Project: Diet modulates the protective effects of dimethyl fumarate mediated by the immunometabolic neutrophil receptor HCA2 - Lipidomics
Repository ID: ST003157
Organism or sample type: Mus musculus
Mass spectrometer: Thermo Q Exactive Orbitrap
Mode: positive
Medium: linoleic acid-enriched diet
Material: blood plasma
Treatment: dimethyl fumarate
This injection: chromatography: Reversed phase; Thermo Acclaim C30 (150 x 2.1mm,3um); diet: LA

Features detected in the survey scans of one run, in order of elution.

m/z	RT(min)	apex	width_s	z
2291.231	10.58	7.2e6	15	2
380.035	10.58	4.1e6	15	-
1910.940	10.58	3.9e6	15	2
380.286	10.58	3.8e6	15	-
2685.031	10.58	3.2e6	15	-
760.473	10.65	8.9e6	19	-
2305.241	10.65	8.0e6	15	2
2317.746	10.65	7.4e6	19	-
1923.942	10.65	5.2e6	15	-
2328.740	10.70	1.3e7	11	1
790.613	10.70	1.1e7	18	-
2329.243	10.70	9.6e6	11	1
1937.961	10.70	6.7e6	19	1
1936.447	10.70	5.2e6	19	1
1948.954	10.70	5.1e6	19	-
2341.243	10.70	4.6e6	15	-
1593.161	10.76	9.5e6	20	-
2355.761	10.76	8.0e6	17	1
810.499	10.83	1.3e7	16	-
792.556	10.83	1.1e7	12	1
603.535	10.83	8.9e6	20	1
1602.141	10.83	7.7e6	12	1
2393.279	10.83	7.3e6	10	-
2404.269	10.83	5.1e6	16	2
2393.769	10.83	5.0e6	36	1
1998.966	10.83	3.7e6	16	-
2395.277	10.83	3.4e6	40	-
1986.463	10.83	3.1e6	16	-
757.624	10.87	1.4e7	20	1
2429.271	10.87	1.0e7	16	1
2012.982	10.87	7.3e6	16	1
2000.477	10.87	6.8e6	19	2
2014.493	10.87	6.3e6	16	1
2403.767	10.87	5.6e6	19	1
1612.150	10.87	5.5e6	26	1
2419.798	10.87	4.9e6	16	1
1606.190	10.87	4.8e6	16	1
1604.201	10.87	3.8e6	16	-
1606.680	10.87	3.8e6	16	2
2415.263	10.87	3.7e6	12	2
2420.286	10.87	3.6e6	16	-
2414.766	10.87	3.5e6	12	1
2408.791	10.87	3.1e6	16	-
1578.146	10.87	2.7e6	12	-
768.552	10.87	2.0e6	19	-
2396.764	10.87	1.5e6	12	-
2441.777	10.92	1.2e7	12	1
2441.276	10.92	1.2e7	12	1
2427.765	10.92	1.0e7	16	1
2037.482	10.92	8.3e6	12	1
2023.976	10.92	7.4e6	16	1
2035.977	10.92	6.9e6	12	2
2023.470	10.92	6.7e6	12	1
2037.984	10.92	6.2e6	12	-
1226.386	10.92	4.5e6	12	2
2455.781	10.92	3.9e6	12	-
2010.462	10.92	3.5e6	12	2
862.629	10.92	3.5e6	16	-
1215.387	10.92	3.0e6	12	-
821.589	10.92	2.7e6	12	-
2412.760	10.92	1.5e6	19	-
796.618	10.97	1.3e7	19	1
1630.676	10.97	5.8e6	12	2
1618.676	10.97	4.4e6	16	1
848.618	10.97	3.6e6	19	-
1580.201	10.97	3.1e6	15	-
1213.374	10.97	3.0e6	16	-
1529.137	10.97	2.5e6	30	-
2021.962	10.97	2.2e6	12	-
748.587	11.03	6.2e6	16	-
718.536	11.08	7.0e6	24	1
2460.762	11.08	6.9e6	18	1
577.517	11.08	4.8e6	24	1
1990.986	11.08	2.3e6	30	-
2412.273	11.08	1.8e6	30	-
1504.127	11.14	1.0e7	18	1
1571.981	11.14	1.0e7	15	1
1572.408	11.14	9.6e6	18	1
1964.995	11.14	9.2e6	15	2
1573.026	11.14	9.2e6	15	-
786.850	11.14	7.8e6	15	-
2753.088	11.14	7.1e6	15	-
393.043	11.14	4.6e6	18	2
2384.787	11.14	4.4e6	18	-
787.485	11.14	4.3e6	20	-
393.294	11.14	4.2e6	18	-
2385.755	11.14	4.0e6	27	-
2409.787	11.14	3.7e6	27	1
2017.478	11.14	3.5e6	24	-
2397.761	11.14	2.5e6	24	-
269.918	11.14	2.0e6	15	-
269.847	11.14	1.7e6	15	-
2763.572	11.21	5.7e6	15	1
2763.078	11.21	5.6e6	15	-
786.440	11.21	5.1e6	14	-
1984.956	11.21	2.3e6	14	-
1638.170	11.21	1.3e6	32	-
2380.270	11.27	1.2e7	14	2
2379.771	11.27	1.2e7	17	-
744.556	11.27	7.0e6	17	-
1583.187	11.27	6.9e6	24	2
1530.139	11.27	6.3e6	17	1
1986.966	11.27	6.2e6	17	2
2368.780	11.27	5.5e6	20	2
1975.977	11.27	5.3e6	17	2
733.622	11.27	4.6e6	14	-
2387.748	11.27	1.3e6	27	-
1594.674	11.32	9.7e6	21	1
2383.768	11.32	7.5e6	24	-
1560.194	11.32	6.1e6	21	1
1190.392	11.32	4.5e6	28	2
1968.480	11.32	4.5e6	21	-
2000.972	11.32	2.9e6	13	-
2395.745	11.32	2.7e6	21	1
1576.126	11.37	7.6e6	10	1
1651.170	11.37	5.9e6	14	1
1585.651	11.37	5.3e6	10	1
1586.182	11.37	4.0e6	25	-
1574.664	11.37	2.8e6	13	-
1991.473	11.37	2.7e6	44	-
1566.145	11.37	1.6e6	17	-
882.604	11.43	7.0e6	14	1
1201.381	11.43	6.7e6	20	2
790.532	11.43	3.7e6	14	1
865.583	11.43	2.1e6	14	-
1606.689	11.43	2.0e6	17	2
637.554	11.43	1.8e6	14	-
732.553	11.43	1.3e6	79	-
2022.959	11.43	1.3e6	14	-
2002.958	11.43	1.1e6	17	-
848.616	11.49	1.2e7	18	1
876.569	11.49	1.2e7	14	1
831.636	11.49	9.2e6	14	1
782.571	11.49	8.1e6	24	1
832.581	11.49	6.7e6	24	1
1569.166	11.49	3.7e6	17	-
1662.163	11.49	3.5e6	14	1
824.558	11.49	3.1e6	20	1
1606.193	11.49	2.9e6	24	1
809.086	11.49	2.7e6	14	-
1628.668	11.49	2.0e6	14	-
1214.385	11.49	1.9e6	14	2
820.582	11.49	1.9e6	14	-
1629.173	11.49	1.7e6	14	-
1236.379	11.49	1.5e6	17	-
818.602	11.55	8.9e6	28	-
870.659	11.55	7.2e6	14	1
1583.217	11.55	3.7e6	37	-
806.567	11.55	2.3e6	68	-
748.586	11.61	9.2e6	18	1
1530.146	11.61	7.3e6	14	-
745.623	11.61	6.0e6	18	1
835.666	11.61	3.4e6	14	-
1227.394	11.61	3.1e6	34	-
926.587	11.61	3.1e6	36	-
797.589	11.61	2.6e6	65	-
884.616	11.61	2.5e6	18	-
1239.394	11.61	2.0e6	21	2
836.533	11.67	1.2e7	15	1
836.551	11.67	1.1e7	15	1
1696.215	11.67	5.5e6	15	-
846.635	11.67	3.9e6	14	1
1264.906	11.67	3.1e6	18	2
1602.134	11.67	2.8e6	14	1
2045.000	11.67	2.3e6	18	1
2032.498	11.67	2.2e6	22	1
766.536	11.67	2.1e6	14	-
1657.697	11.67	2.0e6	18	2
1654.209	11.67	1.9e6	27	-
2075.490	11.67	1.8e6	22	2
1682.202	11.67	1.7e6	30	2
1626.703	11.67	1.6e6	30	-
2444.791	11.67	1.6e6	15	1
2018.477	11.67	1.6e6	14	-
2028.486	11.67	1.6e6	35	-
2017.978	11.67	1.5e6	10	1
2062.988	11.67	1.4e6	22	2
1663.695	11.67	1.3e6	22	-
1621.695	11.67	1.3e6	27	-
2012.979	11.67	1.1e6	35	-
1632.229	11.72	6.1e6	15	-
837.702	11.72	5.4e6	15	-
2460.816	11.72	5.1e6	15	1
1670.708	11.72	5.1e6	18	1
2471.312	11.72	5.0e6	11	-
2089.010	11.72	4.3e6	15	-
752.559	11.72	3.6e6	18	-
2481.816	11.72	3.1e6	15	1
813.723	11.72	3.0e6	21	-
2451.300	11.72	2.9e6	15	1
1645.700	11.72	2.8e6	22	-
2458.312	11.72	2.7e6	18	2
2439.803	11.72	2.3e6	15	-
2456.800	11.72	2.2e6	18	1
2051.497	11.72	2.0e6	22	2
2030.990	11.72	1.8e6	21	1
2413.786	11.72	1.8e6	18	-
2465.798	11.72	1.7e6	15	-
2426.296	11.72	1.7e6	18	-
2453.795	11.72	1.7e6	15	-
